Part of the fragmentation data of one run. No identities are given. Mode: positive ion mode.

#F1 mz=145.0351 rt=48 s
peak_mz:
84.9598; 102.9704; 121.9661; 122.0192
abundance:
70; 10; 23; 100

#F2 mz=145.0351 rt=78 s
peak_mz:
62.9297; 84.9598; 97.0079; 102.9705; 120.9813; 121.9662; 122.0192
abundance:
5; 72; 6; 11; 5; 18; 100

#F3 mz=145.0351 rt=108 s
peak_mz:
62.9297; 84.9598; 97.0079; 102.9702; 121.9662; 122.0193
abundance:
7; 61; 9; 10; 43; 100

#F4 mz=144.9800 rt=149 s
peak_mz:
62.9295; 103.9556; 121.9662; 144.9822
abundance:
19; 12; 100; 6

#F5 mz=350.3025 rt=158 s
peak_mz:
52.0411; 64.9780; 202.9039; 243.0645; 304.2610; 326.2932; 350.3035
abundance:
5; 6; 7; 7; 41; 6; 100

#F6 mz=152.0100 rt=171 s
peak_mz:
87.0040; 88.0044; 95.0856; 97.0098; 100.0139; 111.0208
abundance:
13; 100; 13; 48; 11; 13

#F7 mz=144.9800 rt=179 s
peak_mz:
62.9295; 103.9556; 121.9662; 144.9822
abundance:
18; 11; 100; 6

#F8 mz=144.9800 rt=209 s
peak_mz:
62.9295; 103.9556; 121.9662; 144.9821
abundance:
19; 12; 100; 6

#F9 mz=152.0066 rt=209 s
peak_mz:
78.9989; 88.0043; 89.0021; 97.0096; 98.0073; 100.0143; 111.0203; 112.0179; 115.9641; 133.9746; 138.9801
abundance:
6; 100; 14; 55; 9; 12; 16; 4; 21; 12; 10

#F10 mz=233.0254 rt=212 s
peak_mz:
79.9095; 87.9771; 104.0083; 105.0038; 130.1271; 145.0048; 147.0142; 165.9834; 202.9714
abundance:
5; 58; 100; 7; 5; 6; 24; 5; 5

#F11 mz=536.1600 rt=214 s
peak_mz:
73.0472; 91.0574; 115.0126; 149.0453; 167.0557; 195.9711; 208.8770; 281.0522; 284.1586; 299.0607; 401.3012; 495.0504
abundance:
9; 10; 8; 11; 37; 9; 8; 13; 8; 100; 8; 8

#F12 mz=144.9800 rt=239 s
peak_mz:
62.9295; 103.9556; 121.9661; 144.9822
abundance:
18; 12; 100; 6

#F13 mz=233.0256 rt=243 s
peak_mz:
87.9769; 104.0082; 113.9793; 136.8346; 147.0143; 174.1275
abundance:
49; 100; 6; 5; 12; 8

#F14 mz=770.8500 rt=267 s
peak_mz:
90.9765; 158.9645; 168.8407; 226.9517; 294.9388; 362.9274
abundance:
38; 45; 5; 100; 5; 18

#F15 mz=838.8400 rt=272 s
peak_mz:
51.0595; 73.0116; 90.9767; 136.0551; 148.1386; 158.9641; 171.0896; 226.9517; 264.8922; 362.9258; 425.3509; 624.2331; 729.0154
abundance:
4; 5; 35; 5; 6; 45; 5; 100; 5; 10; 6; 6; 7

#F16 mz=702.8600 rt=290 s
peak_mz:
90.9767; 158.9644; 226.9516; 294.9382; 362.9259
abundance:
71; 70; 100; 6; 6

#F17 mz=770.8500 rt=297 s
peak_mz:
90.9766; 91.9130; 151.1101; 158.9638; 218.8641; 226.9523; 297.2723; 346.1346; 362.9274; 425.0695; 430.9116; 711.5507
abundance:
53; 7; 5; 76; 5; 100; 5; 5; 15; 5; 6; 5

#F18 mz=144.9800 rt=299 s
peak_mz:
62.9295; 103.9555; 121.9661; 144.9821
abundance:
19; 12; 100; 6

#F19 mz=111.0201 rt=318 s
peak_mz:
69.0451; 70.0656
abundance:
69; 100

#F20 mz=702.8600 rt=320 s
peak_mz:
90.9767; 158.9641; 226.9515; 362.9274
abundance:
51; 74; 100; 13

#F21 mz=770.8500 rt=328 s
peak_mz:
90.9767; 158.9643; 226.9517; 294.9381; 362.9268
abundance:
45; 68; 100; 5; 13

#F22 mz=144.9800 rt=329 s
peak_mz:
62.9294; 103.9556; 121.9661; 144.9821
abundance:
19; 12; 100; 6

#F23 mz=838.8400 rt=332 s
peak_mz:
70.9054; 90.9767; 92.0761; 139.1403; 158.9642; 186.9541; 212.8055; 226.9511; 284.2328; 362.9271; 430.9129
abundance:
5; 51; 4; 4; 60; 5; 4; 100; 5; 8; 8

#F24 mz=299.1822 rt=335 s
peak_mz:
86.0747; 132.8458; 162.9980; 180.7823; 239.9075; 299.1823
abundance:
6; 7; 11; 6; 6; 100

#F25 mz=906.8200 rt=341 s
peak_mz:
68.9598; 90.9766; 144.9223; 158.9640; 161.1484; 168.1022; 226.9517; 299.7704; 333.0425; 339.7788; 362.9256
abundance:
5; 52; 7; 66; 5; 5; 100; 8; 7; 6; 8

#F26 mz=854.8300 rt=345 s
peak_mz:
64.9778; 100.9120; 158.9648; 174.9530; 200.9524; 242.9412; 295.1441; 310.9268; 315.8495; 378.9158; 446.9059; 668.5990
abundance:
34; 5; 6; 100; 35; 9; 7; 37; 6; 14; 6; 8

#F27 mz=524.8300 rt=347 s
peak_mz:
61.9591; 64.9777; 90.9771; 110.1393; 184.8889; 252.8773; 270.9960; 320.8639; 372.9458; 388.2296
abundance:
5; 8; 6; 5; 100; 52; 6; 35; 6; 6

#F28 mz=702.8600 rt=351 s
peak_mz:
90.9767; 158.9642; 226.9517; 362.9268
abundance:
52; 61; 100; 12

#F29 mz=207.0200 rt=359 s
peak_mz:
115.9641; 116.9725; 133.9746; 165.9909; 184.0016
abundance:
100; 5; 29; 6; 12

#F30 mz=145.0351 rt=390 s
peak_mz:
62.9294; 84.9598; 97.0077; 121.9662; 122.0192
abundance:
5; 19; 8; 31; 100

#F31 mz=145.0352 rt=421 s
peak_mz:
84.9598; 97.0075; 102.9703; 121.9664; 122.0193
abundance:
41; 6; 10; 12; 100

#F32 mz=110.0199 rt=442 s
peak_mz:
72.9375; 77.9991; 81.0338; 87.0041; 96.0095
abundance:
4; 11; 5; 100; 9

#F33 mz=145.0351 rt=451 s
peak_mz:
84.9598; 97.0077; 102.9702; 121.9662; 122.0192
abundance:
54; 7; 10; 11; 100

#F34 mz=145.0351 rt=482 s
peak_mz:
84.9598; 85.9631; 97.0077; 102.9704; 121.9660; 122.0193
abundance:
65; 5; 6; 12; 15; 100

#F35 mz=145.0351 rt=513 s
peak_mz:
84.9598; 85.9633; 97.0077; 102.9704; 120.9809; 121.9663; 122.0193
abundance:
71; 5; 8; 17; 5; 16; 100

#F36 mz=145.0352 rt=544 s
peak_mz:
84.9599; 97.0077; 102.9705; 121.9663; 122.0193
abundance:
69; 9; 10; 16; 100

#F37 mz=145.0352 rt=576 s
peak_mz:
84.9598; 85.9633; 97.0077; 102.9701; 120.9805; 121.9660; 122.0193
abundance:
70; 5; 7; 10; 4; 14; 100

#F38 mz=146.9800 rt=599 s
peak_mz:
58.0402; 64.9277; 100.0065; 105.9538; 113.9345; 122.0192; 123.9643; 124.0149; 128.9508; 142.0268; 146.9804
abundance:
4; 20; 5; 11; 6; 10; 100; 69; 6; 5; 6

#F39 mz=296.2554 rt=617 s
peak_mz:
54.0271; 82.9454; 90.9768; 109.1014; 139.0763; 158.8256; 195.1380; 223.9395; 250.2769; 255.1592; 296.2558
abundance:
5; 5; 8; 7; 5; 5; 100; 6; 6; 31; 61

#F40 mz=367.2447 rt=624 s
peak_mz:
110.0596; 160.9411; 304.8181; 320.2549; 367.2452
abundance:
6; 7; 7; 10; 100

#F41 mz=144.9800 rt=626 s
peak_mz:
62.9295; 103.9556; 121.9662; 144.9822
abundance:
19; 13; 100; 5

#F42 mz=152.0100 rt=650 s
peak_mz:
69.9005; 70.9585; 87.0042; 88.0046; 95.0860; 97.0099; 102.8727; 111.0207
abundance:
15; 22; 24; 100; 17; 39; 14; 22

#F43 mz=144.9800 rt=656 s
peak_mz:
62.9295; 103.9556; 121.9662; 144.9822
abundance:
19; 12; 100; 5

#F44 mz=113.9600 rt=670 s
peak_mz:
55.0549; 69.0705; 72.0808; 72.9375; 79.0547; 96.0807
abundance:
84; 65; 60; 100; 53; 66

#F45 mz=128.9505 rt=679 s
peak_mz:
83.0541; 86.9414; 87.0190; 88.0757; 116.9817; 118.9676
abundance:
4; 5; 19; 100; 4; 5

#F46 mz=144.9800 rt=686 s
peak_mz:
62.9295; 103.9556; 121.9662; 144.9822
abundance:
18; 12; 100; 5

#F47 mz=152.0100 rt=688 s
peak_mz:
78.9990; 88.0043; 89.0020; 97.0096; 98.0074; 100.0142; 111.0203; 115.9641; 133.9745; 138.9799
abundance:
9; 100; 15; 52; 9; 16; 20; 22; 13; 9

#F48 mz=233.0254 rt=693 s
peak_mz:
62.9292; 62.9821; 87.9771; 104.0082; 105.0036; 147.0133; 207.7750
abundance:
6; 6; 44; 100; 7; 19; 7

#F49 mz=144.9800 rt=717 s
peak_mz:
62.9295; 103.9556; 121.9662; 144.9822
abundance:
18; 13; 100; 6

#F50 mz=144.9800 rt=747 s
peak_mz:
62.9295; 103.9556; 121.9662; 144.9822
abundance:
19; 12; 100; 6

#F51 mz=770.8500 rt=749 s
peak_mz:
88.9320; 90.9768; 110.9310; 158.9642; 226.9517; 246.9166; 415.7502; 655.5018
abundance:
4; 49; 5; 57; 100; 5; 5; 5

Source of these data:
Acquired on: Q Exactive
Study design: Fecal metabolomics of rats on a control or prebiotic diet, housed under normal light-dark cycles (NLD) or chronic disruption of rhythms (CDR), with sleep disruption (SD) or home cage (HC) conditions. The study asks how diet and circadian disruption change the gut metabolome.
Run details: run type: blank
Study: ONR Primary - Rat - fecal
Keywords: ONR, Stool, metabolomics, sleep, GNPS
Accession: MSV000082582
